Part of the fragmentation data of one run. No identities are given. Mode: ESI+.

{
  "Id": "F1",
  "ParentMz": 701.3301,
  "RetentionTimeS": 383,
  "mass": [167.0800, 185.0934, 212.1002, 227.0659, 229.1546, 230.1607, 245.0740, 246.0795, 264.1273, 288.1233, 314.1488, 316.1137, 332.1472, 343.1989, 419.1923, 423.2198, 440.2501, 516.2172, 534.2183, 535.2216, 644.0151, 648.3130],
  "rel_int": [5, 6, 14, 11, 100, 6, 22, 12, 8, 12, 7, 17, 12, 5, 6, 5, 24, 7, 11, 5, 9, 5]
}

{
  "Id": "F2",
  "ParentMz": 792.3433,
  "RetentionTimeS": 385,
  "mass": [130.0680, 136.0737, 203.1029, 204.1053, 229.1516, 230.1124, 244.1330, 307.1272, 308.1263, 312.1564, 314.1518, 338.1434, 360.1876, 381.1866, 397.2076, 406.1945, 407.1979, 408.1996, 409.1729, 441.2589, 573.2469, 783.0601],
  "rel_int": [3, 6, 21, 3, 4, 3, 6, 16, 6, 3, 3, 4, 4, 6, 3, 100, 16, 10, 8, 3, 3, 3]
}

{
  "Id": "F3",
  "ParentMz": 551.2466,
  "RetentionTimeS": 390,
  "mass": [136.0790, 154.0847, 223.1404, 241.0799, 244.1238, 251.1358, 252.1358, 291.0493, 305.0878, 307.1012, 323.1018, 341.1143, 342.1335, 381.1568, 419.1635, 420.1532, 421.1573, 438.1657, 439.1628, 533.2357, 534.2316, 551.2483],
  "rel_int": [10, 11, 10, 8, 13, 17, 11, 9, 18, 9, 23, 13, 12, 9, 9, 38, 9, 100, 11, 33, 14, 64]
}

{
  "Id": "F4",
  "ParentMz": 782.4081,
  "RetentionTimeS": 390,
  "mass": [102.0586, 144.0625, 169.1322, 187.1041, 212.1013, 217.1224, 227.1107, 229.1516, 230.1185, 244.1325, 344.1804, 397.1007, 406.1945, 409.2455, 427.1555, 510.1989, 533.2296, 539.2304, 547.2797, 654.3469, 765.3819, 782.4083],
  "rel_int": [3, 5, 5, 5, 5, 4, 4, 9, 7, 8, 4, 4, 14, 4, 4, 4, 6, 4, 4, 10, 6, 100]
}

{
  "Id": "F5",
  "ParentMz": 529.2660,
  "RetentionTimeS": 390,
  "mass": [130.0473, 130.0644, 155.0826, 227.1183, 228.1214, 229.1511, 230.1603, 244.1316, 255.1131, 256.1171, 283.1079, 284.1139],
  "rel_int": [4, 7, 2, 79, 7, 10, 2, 3, 100, 16, 23, 6]
}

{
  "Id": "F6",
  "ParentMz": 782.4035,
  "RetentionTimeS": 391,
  "mass": [187.1121, 197.1324, 199.1001, 203.0982, 211.1419, 226.1228, 227.1152, 228.1022, 229.1551, 244.1260, 295.1497, 344.1858, 406.1997, 409.2095, 516.2134, 557.2238, 654.3527, 655.3593, 737.3807, 738.4061, 765.3777, 782.4057],
  "rel_int": [5, 4, 4, 4, 4, 4, 4, 4, 14, 10, 3, 5, 4, 3, 5, 3, 15, 4, 11, 4, 6, 100]
}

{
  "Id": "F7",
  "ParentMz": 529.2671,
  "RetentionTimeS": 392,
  "mass": [126.0561, 130.0678, 130.1109, 169.1359, 183.1089, 183.1479, 186.0931, 202.1327, 221.1384, 223.1117, 227.1171, 228.1197, 229.1201, 229.1533, 240.1074, 244.1279, 255.1136, 256.1175, 272.1217, 282.1091, 283.1082, 284.1175],
  "rel_int": [4, 4, 3, 4, 3, 3, 3, 3, 3, 3, 91, 13, 3, 21, 3, 3, 100, 11, 3, 4, 20, 3]
}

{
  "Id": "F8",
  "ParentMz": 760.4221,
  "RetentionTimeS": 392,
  "mass": [126.0563, 147.0797, 169.1346, 209.1228, 212.1069, 227.1012, 229.1556, 244.1282, 245.1282, 247.1302, 265.2009, 267.1476, 293.1853, 294.1851, 321.1767, 344.1871, 418.2289, 420.2438, 517.2998, 551.2455, 588.2875, 622.0250],
  "rel_int": [6, 9, 9, 7, 9, 15, 23, 100, 10, 8, 6, 6, 14, 6, 19, 10, 11, 6, 8, 7, 8, 6]
}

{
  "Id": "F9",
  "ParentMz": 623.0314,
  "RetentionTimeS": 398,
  "mass": [289.9436, 290.9301, 291.9384, 329.9581, 331.9534, 333.9486, 351.9595, 353.9567, 373.9645, 393.9702, 413.9766, 415.9731, 455.9885, 457.9851, 475.9933, 477.9879, 478.9892, 540.0060, 541.0098, 558.0164, 559.0167, 623.0314],
  "rel_int": [7, 4, 4, 5, 15, 4, 8, 5, 5, 21, 15, 17, 22, 7, 23, 40, 4, 99, 12, 35, 4, 100]
}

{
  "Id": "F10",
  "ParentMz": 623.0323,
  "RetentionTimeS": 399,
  "mass": [269.9362, 287.9465, 289.9424, 290.9277, 329.9588, 331.9542, 351.9594, 353.9548, 373.9652, 393.9711, 413.9770, 415.9729, 455.9877, 457.9829, 475.9949, 477.9892, 478.9919, 540.0059, 541.0095, 558.0162, 559.0200, 623.0315],
  "rel_int": [5, 4, 8, 4, 5, 12, 9, 6, 5, 23, 15, 15, 18, 7, 24, 39, 5, 100, 12, 34, 5, 88]
}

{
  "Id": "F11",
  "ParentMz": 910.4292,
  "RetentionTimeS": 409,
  "mass": [186.1271, 204.0868, 229.1518, 244.1274, 245.1079, 314.2014, 355.0704, 357.1716, 383.2275, 433.1501, 448.1870, 454.2343, 473.2381, 500.2183, 649.3289, 746.2599, 749.3625, 797.3505, 798.3370, 807.2999, 810.0234, 910.4318],
  "rel_int": [5, 4, 4, 6, 5, 3, 3, 3, 5, 3, 3, 4, 3, 3, 4, 3, 3, 9, 3, 3, 4, 100]
}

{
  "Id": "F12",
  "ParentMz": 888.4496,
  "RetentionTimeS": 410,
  "mass": [127.0846, 155.0812, 183.1463, 217.1227, 229.1541, 230.1596, 245.1141, 252.1339, 270.1404, 286.1734, 337.2262, 359.1626, 365.2197, 383.2290, 384.2333, 385.2372, 413.1685, 478.2388, 496.2773, 506.2377, 660.3016, 827.9492],
  "rel_int": [4, 4, 7, 5, 81, 4, 3, 5, 5, 23, 7, 34, 4, 100, 21, 4, 4, 4, 5, 7, 4, 4]
}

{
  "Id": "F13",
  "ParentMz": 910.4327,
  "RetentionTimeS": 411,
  "mass": [119.0836, 169.1384, 201.1287, 213.0890, 226.1049, 227.1020, 229.1546, 244.1320, 245.1329, 314.1693, 344.1843, 405.2138, 481.2354, 482.2780, 502.2303, 550.3162, 594.7718, 649.3173, 797.3456, 798.3497, 891.2712, 910.4352],
  "rel_int": [3, 3, 2, 3, 3, 6, 6, 3, 4, 3, 3, 5, 3, 2, 3, 2, 3, 6, 9, 3, 2, 100]
}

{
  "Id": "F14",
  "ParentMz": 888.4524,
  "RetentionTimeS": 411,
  "mass": [110.0923, 155.0788, 171.1098, 183.1480, 229.1543, 230.1583, 240.1038, 270.1462, 286.1763, 287.1833, 324.1462, 326.2082, 331.1600, 359.1574, 360.1514, 383.2294, 384.2342, 385.2497, 423.1524, 484.3027, 506.2326, 628.2487],
  "rel_int": [5, 5, 6, 5, 76, 11, 5, 10, 21, 6, 4, 5, 6, 36, 7, 100, 24, 4, 6, 5, 5, 5]
}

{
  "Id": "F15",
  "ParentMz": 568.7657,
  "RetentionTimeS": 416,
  "mass": [127.0887, 141.1003, 155.0811, 169.0974, 186.1230, 187.1260, 197.1294, 201.1218, 214.1171, 229.1206, 266.1498, 284.1246, 285.1262, 298.1347, 312.1567, 369.2137, 397.2072, 398.2082, 429.2379, 468.2865, 496.2744, 497.2773],
  "rel_int": [12, 10, 13, 13, 100, 10, 7, 43, 18, 10, 10, 63, 7, 7, 23, 16, 30, 10, 9, 8, 12, 7]
}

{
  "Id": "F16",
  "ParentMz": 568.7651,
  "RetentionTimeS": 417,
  "mass": [127.0886, 141.1033, 155.0812, 169.0961, 183.1071, 186.1218, 187.1244, 201.1234, 214.1157, 229.1140, 266.1455, 284.1237, 285.1266, 299.1014, 312.1533, 369.2140, 397.2098, 398.2087, 428.1409, 468.2872, 496.2702, 497.2829],
  "rel_int": [12, 11, 8, 15, 10, 100, 9, 42, 21, 7, 11, 58, 9, 8, 30, 21, 36, 10, 8, 12, 10, 8]
}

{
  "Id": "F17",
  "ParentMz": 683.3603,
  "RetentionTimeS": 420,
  "mass": [167.0862, 184.0665, 212.1028, 213.0858, 214.0960, 230.1126, 231.1156, 232.1190, 245.1143, 286.1000, 327.1927, 329.1781, 355.1837, 356.1884, 407.1531, 622.0319, 623.0386],
  "rel_int": [2, 2, 4, 12, 3, 100, 11, 3, 4, 2, 3, 5, 10, 3, 2, 7, 2]
}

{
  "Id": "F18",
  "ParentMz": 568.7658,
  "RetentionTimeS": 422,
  "mass": [127.0857, 141.1021, 155.0819, 169.0969, 186.1225, 187.1259, 199.0696, 201.1227, 214.1173, 256.1303, 266.1494, 284.1240, 285.1259, 300.1552, 312.1568, 330.1627, 369.2126, 397.2085, 398.2097, 429.2348, 468.2748, 496.2788],
  "rel_int": [7, 9, 8, 15, 100, 6, 6, 36, 16, 6, 12, 57, 12, 7, 23, 7, 23, 34, 7, 6, 6, 8]
}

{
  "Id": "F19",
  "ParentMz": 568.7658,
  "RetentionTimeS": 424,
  "mass": [127.0851, 141.0999, 155.0802, 169.0951, 186.1233, 187.1267, 201.1234, 214.1181, 229.1168, 256.1288, 266.1486, 284.1234, 285.1270, 300.1526, 312.1554, 330.1661, 369.2129, 397.2058, 398.2079, 429.2394, 468.2817, 496.2768],
  "rel_int": [7, 10, 16, 15, 100, 10, 37, 21, 7, 6, 10, 66, 9, 6, 24, 10, 22, 35, 7, 10, 7, 9]
}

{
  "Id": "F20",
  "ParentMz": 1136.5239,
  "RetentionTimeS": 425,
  "mass": [284.1218, 369.2196, 397.2100, 398.2088, 428.1416, 496.2763, 527.2061, 542.3181, 610.3164, 625.3223, 709.4011, 710.3875, 825.4355, 826.4380, 827.4348, 838.4192, 923.4155, 924.4170, 925.4222, 1038.5443, 1039.5573, 1136.5239],
  "rel_int": [46, 18, 66, 9, 9, 38, 9, 9, 31, 13, 23, 17, 64, 33, 20, 11, 100, 58, 10, 37, 14, 84]
}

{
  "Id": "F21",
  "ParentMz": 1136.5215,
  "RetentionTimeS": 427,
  "mass": [284.1223, 369.2123, 397.2092, 496.2715, 497.2321, 497.2744, 527.2121, 582.3187, 610.3206, 611.3239, 625.3137, 640.2905, 709.3876, 825.4343, 826.4427, 827.4377, 838.4218, 923.4109, 924.4166, 1038.5419, 1039.5573, 1136.5266],
  "rel_int": [48, 14, 49, 43, 14, 20, 15, 13, 22, 11, 14, 14, 33, 67, 25, 14, 19, 92, 51, 27, 16, 100]
}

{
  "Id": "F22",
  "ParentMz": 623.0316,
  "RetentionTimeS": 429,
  "mass": [269.9380, 289.9431, 290.9254, 291.9389, 331.9534, 333.9498, 351.9592, 353.9583, 373.9637, 393.9711, 395.9664, 413.9772, 415.9740, 455.9872, 457.9829, 475.9939, 477.9891, 478.9869, 540.0059, 541.0092, 558.0166, 623.0319],
  "rel_int": [5, 8, 5, 5, 11, 4, 8, 4, 4, 19, 4, 14, 15, 21, 6, 23, 39, 6, 100, 10, 31, 95]
}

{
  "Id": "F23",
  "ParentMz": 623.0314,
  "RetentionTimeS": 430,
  "mass": [269.9361, 287.9468, 289.9424, 290.9257, 291.9407, 331.9540, 351.9607, 353.9556, 373.9642, 393.9714, 413.9763, 415.9733, 455.9862, 457.9829, 475.9932, 477.9889, 478.9919, 540.0063, 541.0076, 558.0161, 559.0184, 623.0319],
  "rel_int": [4, 4, 6, 4, 4, 10, 9, 4, 4, 19, 15, 15, 18, 6, 19, 39, 5, 100, 10, 31, 4, 91]
}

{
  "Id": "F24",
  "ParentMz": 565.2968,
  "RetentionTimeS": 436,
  "mass": [127.0876, 133.0603, 141.1015, 155.0828, 169.0967, 186.1237, 193.0976, 194.1030, 201.1235, 214.1167, 221.0918, 226.1172, 229.1154, 230.1144, 284.1233, 300.1508, 312.1543, 330.1623, 369.2133, 397.2080, 468.2833, 496.2840],
  "rel_int": [10, 7, 11, 15, 9, 100, 24, 7, 39, 17, 9, 8, 7, 26, 68, 9, 27, 10, 25, 43, 8, 14]
}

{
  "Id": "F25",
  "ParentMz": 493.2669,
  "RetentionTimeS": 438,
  "mass": [116.0368, 124.0954, 137.0394, 181.1006, 194.1168, 194.9993, 220.0644, 223.1420, 224.1470, 229.1535, 237.1924, 251.1389, 269.1510, 270.1590, 279.1341, 279.2051, 290.1475, 368.1094, 434.1923, 445.3645, 447.3451, 448.2625],
  "rel_int": [6, 7, 5, 8, 100, 5, 6, 66, 12, 8, 5, 9, 15, 6, 30, 6, 5, 6, 6, 5, 8, 7]
}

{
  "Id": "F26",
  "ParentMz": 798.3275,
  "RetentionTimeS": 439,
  "mass": [229.1539, 264.1486, 338.1340, 362.1252, 372.1550, 377.1419, 383.1007, 398.1786, 441.1788, 459.1853, 460.1862, 528.2128, 548.2041, 574.2163, 575.2151, 576.2155, 667.3046, 711.2810, 754.3253, 780.3189, 796.3607, 798.3280],
  "rel_int": [5, 4, 4, 5, 6, 4, 4, 4, 4, 58, 18, 9, 5, 8, 5, 4, 5, 6, 4, 5, 5, 100]
}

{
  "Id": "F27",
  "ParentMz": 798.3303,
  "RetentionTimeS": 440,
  "mass": [211.1533, 229.1538, 244.1273, 312.1600, 362.1373, 372.1520, 397.1911, 399.1306, 433.1696, 441.1679, 459.1826, 460.1904, 528.2077, 539.1877, 556.1989, 557.2078, 568.2224, 574.2066, 575.2130, 711.2951, 780.3166, 798.3278],
  "rel_int": [3, 5, 3, 4, 4, 9, 4, 3, 3, 5, 80, 13, 8, 3, 6, 3, 4, 14, 9, 6, 4, 100]
}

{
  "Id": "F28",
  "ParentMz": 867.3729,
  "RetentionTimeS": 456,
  "mass": [101.0710, 229.1565, 247.0498, 344.1816, 381.2073, 432.1886, 437.1930, 453.1677, 454.1728, 455.1704, 522.2674, 744.1824],
  "rel_int": [2, 5, 2, 4, 2, 3, 13, 100, 28, 7, 2, 2]
}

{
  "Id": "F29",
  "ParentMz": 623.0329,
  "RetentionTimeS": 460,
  "mass": [269.9375, 287.9464, 289.9429, 290.9258, 311.9467, 331.9547, 351.9611, 353.9543, 373.9637, 393.9705, 413.9782, 415.9727, 455.9883, 457.9855, 475.9933, 477.9899, 478.9863, 540.0066, 541.0081, 558.0173, 559.0198, 623.0327],
  "rel_int": [5, 5, 7, 5, 4, 13, 7, 4, 5, 22, 18, 13, 19, 7, 22, 39, 5, 100, 11, 32, 6, 89]
}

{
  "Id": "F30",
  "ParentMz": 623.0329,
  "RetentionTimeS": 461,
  "mass": [289.9451, 291.9412, 311.9467, 331.9530, 351.9600, 353.9558, 393.9707, 395.9646, 413.9773, 415.9730, 455.9878, 457.9843, 475.9931, 477.9902, 478.9899, 540.0071, 541.0079, 558.0157, 559.0135, 623.0329],
  "rel_int": [7, 5, 4, 13, 10, 5, 25, 6, 17, 15, 20, 7, 23, 41, 4, 100, 11, 35, 5, 95]
}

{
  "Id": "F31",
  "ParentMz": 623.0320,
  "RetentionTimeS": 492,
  "mass": [287.9478, 289.9423, 329.9573, 331.9528, 333.9482, 351.9621, 352.9446, 353.9572, 373.9663, 393.9719, 413.9754, 415.9708, 455.9870, 457.9835, 475.9926, 477.9892, 478.9860, 540.0054, 541.0089, 558.0160, 559.0229, 623.0321],
  "rel_int": [4, 8, 4, 12, 4, 9, 5, 5, 5, 21, 15, 15, 18, 6, 22, 41, 5, 100, 12, 33, 4, 99]
}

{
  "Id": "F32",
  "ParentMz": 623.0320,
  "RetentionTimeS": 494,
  "mass": [289.9426, 291.9399, 329.9581, 331.9532, 333.9522, 351.9599, 352.9449, 353.9551, 373.9627, 393.9713, 413.9782, 415.9720, 455.9880, 457.9818, 475.9937, 477.9894, 478.9883, 540.0061, 541.0104, 558.0170, 559.0178, 623.0316],
  "rel_int": [7, 4, 4, 12, 4, 8, 4, 5, 5, 24, 13, 15, 20, 7, 24, 38, 5, 100, 11, 31, 4, 98]
}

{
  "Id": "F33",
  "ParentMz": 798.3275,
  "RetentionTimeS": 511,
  "mass": [120.9383, 184.1778, 185.0979, 244.0903, 245.1107, 288.1278, 310.2134, 410.0354, 455.2783, 459.1869, 460.1866, 465.1904, 470.0277, 482.1028, 485.1684, 512.2181, 557.2002, 574.2117, 711.2936, 758.5347, 761.6498, 798.3344],
  "rel_int": [5, 6, 6, 6, 7, 9, 6, 7, 7, 16, 6, 7, 6, 6, 6, 8, 6, 10, 10, 6, 7, 100]
}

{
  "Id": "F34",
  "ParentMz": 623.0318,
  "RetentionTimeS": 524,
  "mass": [269.9349, 287.9475, 289.9452, 329.9579, 331.9523, 351.9606, 353.9557, 373.9643, 393.9705, 395.9663, 413.9757, 415.9728, 455.9881, 457.9830, 475.9936, 477.9897, 478.9914, 540.0063, 541.0070, 558.0179, 559.0196, 623.0316],
  "rel_int": [5, 5, 7, 4, 14, 10, 5, 5, 26, 5, 17, 15, 22, 6, 25, 42, 5, 100, 11, 37, 4, 100]
}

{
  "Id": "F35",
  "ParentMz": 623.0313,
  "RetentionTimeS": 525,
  "mass": [269.9360, 287.9464, 289.9437, 290.9293, 291.9379, 331.9532, 351.9611, 352.9437, 353.9568, 393.9711, 413.9772, 415.9732, 455.9878, 457.9839, 475.9935, 477.9898, 478.9857, 540.0062, 541.0098, 558.0165, 559.0199, 623.0316],
  "rel_int": [4, 4, 7, 4, 4, 10, 7, 4, 5, 22, 13, 13, 19, 7, 22, 38, 5, 100, 13, 32, 4, 99]
}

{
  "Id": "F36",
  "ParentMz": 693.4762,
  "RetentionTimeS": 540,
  "mass": [177.1143, 201.1187, 207.0621, 215.1401, 217.1383, 239.2343, 263.0932, 270.2509, 274.1344, 341.1962, 345.0217, 365.3323, 407.1569, 433.1892, 437.1857, 473.0741, 551.5005, 552.5007, 691.3259, 691.3999, 691.4893, 693.4766],
  "rel_int": [3, 2, 3, 3, 2, 4, 2, 3, 2, 2, 2, 3, 2, 3, 2, 2, 11, 3, 3, 2, 3, 100]
}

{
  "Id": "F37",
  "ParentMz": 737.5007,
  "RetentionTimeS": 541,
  "mass": [146.0018, 165.1019, 214.9886, 220.8120, 245.0471, 258.1039, 281.9994, 283.1478, 351.2023, 353.2165, 737.5034],
  "rel_int": [3, 4, 3, 3, 3, 3, 3, 3, 3, 3, 100]
}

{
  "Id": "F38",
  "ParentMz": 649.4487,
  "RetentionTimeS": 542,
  "mass": [113.1365, 140.9655, 156.9618, 158.9763, 174.9738, 177.1115, 178.9892, 192.9846, 211.1497, 218.1340, 227.1019, 251.1338, 267.1599, 271.0175, 357.1172, 395.2625, 417.1056, 460.2813, 580.2584, 619.2911, 647.5477, 649.4511],
  "rel_int": [2, 2, 2, 6, 10, 2, 2, 4, 2, 2, 2, 2, 2, 2, 3, 5, 2, 2, 3, 2, 4, 100]
}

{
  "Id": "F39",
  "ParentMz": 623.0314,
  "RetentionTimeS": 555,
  "mass": [287.9467, 289.9437, 291.9398, 329.9579, 331.9537, 333.9494, 351.9621, 352.9434, 393.9703, 395.9652, 413.9761, 415.9723, 455.9867, 457.9840, 475.9943, 477.9906, 478.9860, 540.0054, 541.0086, 558.0164, 559.0192, 623.0315],
  "rel_int": [4, 7, 4, 4, 12, 4, 8, 4, 24, 5, 16, 15, 21, 6, 23, 39, 5, 100, 11, 30, 4, 96]
}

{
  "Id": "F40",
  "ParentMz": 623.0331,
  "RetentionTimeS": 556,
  "mass": [269.9380, 289.9431, 331.9543, 351.9596, 352.9445, 353.9567, 373.9637, 393.9707, 395.9664, 413.9769, 415.9726, 455.9879, 457.9833, 475.9940, 477.9896, 478.9918, 540.0062, 541.0102, 558.0170, 559.0192, 623.0330],
  "rel_int": [4, 8, 11, 9, 4, 5, 4, 20, 4, 15, 14, 20, 5, 23, 37, 4, 99, 10, 35, 4, 100]
}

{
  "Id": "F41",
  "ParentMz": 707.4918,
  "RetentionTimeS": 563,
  "mass": [157.1403, 163.1449, 183.0745, 204.0325, 223.0632, 223.1024, 223.1554, 245.1241, 263.1341, 270.1107, 328.0892, 359.0730, 362.9037, 432.1906, 563.4997, 607.2021, 705.3284, 707.4906],
  "rel_int": [1, 1, 1, 1, 1, 1, 1, 1, 1, 1, 1, 1, 1, 1, 1, 1, 1, 100]
}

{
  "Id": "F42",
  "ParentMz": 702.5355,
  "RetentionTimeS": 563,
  "mass": [121.1004, 130.0821, 131.0675, 133.0623, 133.0855, 134.0901, 177.1111, 197.1301, 221.1377, 232.9933, 239.1593, 252.9516, 255.2365, 278.0170, 287.0147, 327.1978, 351.2522, 503.3076, 504.3186, 505.3059, 550.2286, 702.5322],
  "rel_int": [4, 4, 6, 6, 100, 6, 42, 4, 11, 6, 5, 4, 4, 4, 4, 4, 4, 24, 11, 6, 4, 5]
}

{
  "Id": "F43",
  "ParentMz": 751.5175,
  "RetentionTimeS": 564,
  "mass": [109.1033, 133.0263, 133.0834, 155.0328, 177.1151, 178.1115, 195.0834, 214.1618, 247.1284, 255.0656, 263.2000, 291.1123, 337.2480, 346.1754, 347.1844, 347.2840, 449.2773, 695.4749, 748.3548, 748.5741, 749.3988, 751.5188],
  "rel_int": [2, 1, 2, 1, 2, 1, 1, 1, 1, 1, 1, 1, 1, 1, 1, 1, 1, 1, 1, 1, 1, 100]
}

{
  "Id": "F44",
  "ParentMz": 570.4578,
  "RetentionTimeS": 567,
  "mass": [110.0617, 118.9993, 125.0365, 131.0705, 133.0856, 135.0948, 151.0965, 177.1146, 215.0821, 221.1387, 222.1697, 239.0856, 239.1537, 283.1759, 283.2840, 302.0282, 311.3036, 312.3275, 327.2039, 339.1275, 371.2299, 372.2309],
  "rel_int": [4, 3, 3, 3, 100, 5, 5, 33, 5, 4, 3, 3, 4, 9, 5, 3, 4, 3, 6, 3, 31, 12]
}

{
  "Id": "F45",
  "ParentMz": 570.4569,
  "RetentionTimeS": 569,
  "mass": [97.0382, 133.0847, 134.0905, 175.0983, 177.1126, 194.0587, 195.1199, 221.1405, 229.1557, 239.1460, 239.1721, 244.0759, 265.1647, 283.1739, 283.2811, 313.3398, 327.1994, 328.2064, 371.2276, 372.2287, 490.0276, 522.3152],
  "rel_int": [6, 100, 16, 6, 53, 6, 12, 12, 7, 18, 6, 6, 14, 13, 7, 7, 19, 6, 61, 20, 8, 7]
}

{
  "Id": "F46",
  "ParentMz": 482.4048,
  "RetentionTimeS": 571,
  "mass": [133.0843, 177.1123, 178.1145, 195.1181, 196.1294, 218.0802, 225.0493, 239.1446, 267.9995, 274.1548, 283.1762, 284.1740, 298.0340, 311.1067, 321.1727, 348.2278, 434.2083, 435.1866, 437.2212, 479.2596, 480.2653, 480.3410],
  "rel_int": [100, 51, 8, 10, 11, 7, 6, 15, 6, 6, 93, 10, 8, 6, 7, 6, 11, 7, 6, 7, 6, 6]
}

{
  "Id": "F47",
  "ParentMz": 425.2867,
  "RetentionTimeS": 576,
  "mass": [147.1119, 171.0114, 188.0881, 193.1205, 196.1039, 230.1009, 232.1217, 269.0701, 270.1910, 317.2111, 324.3248, 332.2329, 362.1824, 378.1437, 381.0937, 409.1071, 423.2178, 425.2870],
  "rel_int": [3, 7, 3, 4, 4, 3, 4, 4, 3, 3, 24, 4, 3, 3, 3, 3, 6, 100]
}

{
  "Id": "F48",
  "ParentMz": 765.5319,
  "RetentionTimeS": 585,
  "mass": [101.0649, 155.0815, 177.1106, 184.0691, 203.0812, 209.0653, 225.1132, 241.1503, 244.0929, 268.0966, 311.0785, 321.1256, 352.2230, 357.1496, 365.1828, 762.4854, 765.5346],
  "rel_int": [3, 3, 2, 2, 2, 2, 3, 2, 2, 2, 2, 2, 2, 2, 2, 3, 100]
}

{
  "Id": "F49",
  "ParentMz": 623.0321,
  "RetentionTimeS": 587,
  "mass": [125.9914, 269.9370, 287.9489, 289.9434, 290.9292, 331.9544, 351.9615, 353.9558, 393.9704, 413.9762, 415.9727, 455.9882, 457.9836, 475.9945, 477.9898, 478.9891, 540.0065, 541.0112, 558.0165, 623.0319],
  "rel_int": [4, 4, 4, 6, 4, 11, 8, 5, 22, 13, 12, 17, 6, 21, 34, 5, 100, 12, 31, 97]
}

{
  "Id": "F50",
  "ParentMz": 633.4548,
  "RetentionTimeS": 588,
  "mass": [132.0991, 135.0918, 169.0613, 174.9719, 176.9930, 177.1700, 184.0757, 229.0992, 230.0988, 240.1126, 243.1120, 269.0082, 281.0187, 309.3271, 311.2540, 339.1570, 351.1128, 387.0327, 437.2301, 504.3094, 633.4551],
  "rel_int": [1, 1, 1, 1, 1, 1, 1, 2, 1, 1, 1, 1, 1, 1, 1, 1, 1, 1, 1, 1, 100]
}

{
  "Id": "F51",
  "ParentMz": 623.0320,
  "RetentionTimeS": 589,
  "mass": [269.9370, 287.9460, 289.9436, 290.9266, 329.9592, 331.9534, 351.9587, 353.9557, 393.9706, 395.9677, 413.9768, 415.9730, 455.9880, 457.9829, 475.9936, 477.9893, 478.9837, 540.0062, 541.0090, 558.0170, 559.0198, 623.0327],
  "rel_int": [4, 5, 8, 4, 4, 10, 8, 5, 23, 4, 14, 13, 20, 6, 22, 39, 4, 100, 11, 33, 4, 99]
}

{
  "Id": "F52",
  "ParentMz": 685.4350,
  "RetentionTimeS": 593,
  "mass": [132.9869, 155.0208, 217.9839, 239.1788, 267.0986, 299.1369, 335.1858, 353.2638, 354.2707, 367.2417, 439.1986, 495.2682, 496.2705, 497.2630, 497.3014, 552.3293, 553.3310, 558.1498, 608.4024, 609.4154, 665.4507, 685.4370],
  "rel_int": [1, 1, 1, 1, 1, 1, 1, 9, 2, 1, 1, 1, 3, 1, 1, 2, 2, 1, 1, 1, 1, 100]
}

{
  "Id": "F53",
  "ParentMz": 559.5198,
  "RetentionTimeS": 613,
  "mass": [159.1075, 181.0803, 199.1464, 207.0369, 240.0847, 294.1107, 299.0394, 517.2874, 518.2839, 559.5158],
  "rel_int": [4, 4, 4, 4, 4, 4, 4, 11, 5, 100]
}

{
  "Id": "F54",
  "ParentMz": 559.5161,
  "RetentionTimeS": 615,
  "mass": [149.0269, 168.1000, 199.0880, 207.1713, 225.1300, 429.2481, 517.2778, 518.2843, 559.5182],
  "rel_int": [3, 3, 4, 3, 4, 3, 6, 3, 100]
}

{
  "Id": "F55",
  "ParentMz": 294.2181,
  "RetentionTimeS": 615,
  "mass": [97.0641, 100.0776, 109.0440, 125.0693, 137.0734, 139.1137, 162.0979, 182.0898, 191.1187, 192.1165, 193.1321, 209.0855, 221.1275, 221.1617, 222.1713, 237.1222, 247.1340, 248.1465, 249.1573, 251.1372, 292.2101, 294.2179],
  "rel_int": [5, 6, 9, 36, 20, 6, 7, 6, 9, 6, 17, 5, 7, 47, 10, 8, 10, 9, 100, 6, 6, 60]
}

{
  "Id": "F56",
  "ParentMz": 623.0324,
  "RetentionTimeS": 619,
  "mass": [289.9431, 331.9535, 351.9596, 353.9579, 393.9707, 413.9764, 415.9724, 455.9870, 457.9820, 475.9926, 477.9893, 478.9860, 540.0065, 541.0103, 558.0173, 623.0309],
  "rel_int": [4, 8, 7, 5, 19, 12, 12, 18, 5, 19, 33, 5, 93, 11, 30, 100]
}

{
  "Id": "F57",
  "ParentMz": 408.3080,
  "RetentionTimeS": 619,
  "mass": [108.0398, 136.0749, 137.0779, 150.0880, 151.1019, 153.0025, 164.1004, 171.0132, 173.0164, 178.1183, 192.1357, 206.1492, 220.1632, 221.1766, 248.1578, 250.1781, 251.1804, 266.1708, 362.1611, 363.1636, 364.1608, 406.2887],
  "rel_int": [11, 18, 8, 15, 6, 5, 13, 12, 7, 35, 15, 16, 11, 6, 16, 100, 12, 39, 6, 6, 7, 5]
}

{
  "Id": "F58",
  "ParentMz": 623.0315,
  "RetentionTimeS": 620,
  "mass": [125.9916, 287.9475, 289.9424, 331.9540, 333.9505, 351.9592, 353.9557, 373.9621, 393.9715, 395.9675, 413.9754, 415.9723, 455.9875, 457.9827, 475.9942, 477.9899, 478.9910, 540.0073, 541.0090, 558.0177, 559.0200, 623.0330],
  "rel_int": [4, 5, 6, 12, 4, 7, 7, 5, 22, 4, 13, 16, 20, 7, 22, 36, 5, 100, 11, 33, 4, 95]
}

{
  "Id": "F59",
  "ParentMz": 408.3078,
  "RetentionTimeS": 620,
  "mass": [108.0420, 138.0528, 150.0881, 155.0181, 164.1053, 171.0157, 172.0200, 178.1188, 192.1329, 206.1516, 207.1502, 220.1705, 221.1791, 224.1301, 234.1862, 248.1565, 250.1775, 251.1842, 266.1737, 267.1782, 362.1600, 364.1638],
  "rel_int": [5, 6, 14, 5, 20, 7, 5, 50, 30, 30, 5, 6, 8, 8, 6, 5, 100, 8, 35, 8, 7, 8]
}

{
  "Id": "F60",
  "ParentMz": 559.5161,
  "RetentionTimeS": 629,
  "mass": [153.1676, 168.0637, 170.0551, 174.0830, 176.0922, 181.0928, 241.0704, 261.1385, 279.1614, 291.0648, 298.0855, 303.0682, 333.2404, 348.2914, 445.1792, 517.2748, 518.2827, 557.4200, 559.5173],
  "rel_int": [2, 2, 2, 3, 1, 2, 1, 1, 2, 2, 1, 2, 1, 1, 2, 4, 2, 1, 100]
}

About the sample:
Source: Cutibacterium acnes
Acquired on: maXis
Study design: Cutibacterium acnes and Staphylococcus aureus skin bacteria were grown alone and together in BHI medium under anaerobic conditions for several days. Culture supernatants were profiled by LC-MS/MS to find metabolites changed by coculture, alongside medium and analysis blanks.
This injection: extract: methanol-water (4:1); strain: KPA171202; medium: BHI broth, anaerobic; material: culture supernatant; treatment: monoculture; time: day 9
Title: C.acnes and S.aureus BHI coculture
